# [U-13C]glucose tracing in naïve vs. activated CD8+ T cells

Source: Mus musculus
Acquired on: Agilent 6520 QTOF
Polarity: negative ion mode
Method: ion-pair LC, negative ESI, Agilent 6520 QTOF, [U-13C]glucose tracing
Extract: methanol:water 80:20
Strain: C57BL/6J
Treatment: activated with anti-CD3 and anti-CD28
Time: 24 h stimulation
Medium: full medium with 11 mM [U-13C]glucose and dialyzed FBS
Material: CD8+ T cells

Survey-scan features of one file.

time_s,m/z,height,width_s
361,328.762,2.3e4,5
361,560.604,2.0e4,5
361,794.444,1.9e4,5
361,504.641,1.6e4,5
361,272.799,1.5e4,6
361,324.768,1.5e4,5
361,558.607,1.4e4,5
361,792.446,1.3e4,5
361,212.842,1.2e4,6
361,798.439,1.0e4,5
361,564.598,9.4e3,5
361,856.400,6.2e3,5
361,850.407,6.0e3,5
361,790.449,5.8e3,5
361,624.563,5.2e3,6
361,92.928,7.7e4,6
361,94.925,4.9e4,6
361,502.644,2.4e4,5
361,442.686,2.0e4,5
361,96.922,1.4e4,6
361,676.525,1.3e4,5
361,852.404,9.4e3,5
361,388.720,8.9e3,5
361,970.322,8.5e3,5
361,968.326,7.1e3,5
361,1026.285,6.0e3,5
361,649.543,5.7e3,5
361,647.545,5.0e3,5
361,210.845,2.3e4,6
361,446.680,1.5e4,5
361,680.521,1.0e4,5
361,154.882,1.0e4,6
361,506.638,8.1e3,5
361,912.362,6.6e3,5
361,674.528,6.6e3,5
361,498.649,6.0e3,5
361,800.442,5.3e3,5
362,336.794,5.7e3,6
363,280.831,5.6e3,2
363,220.871,6.0e3,1
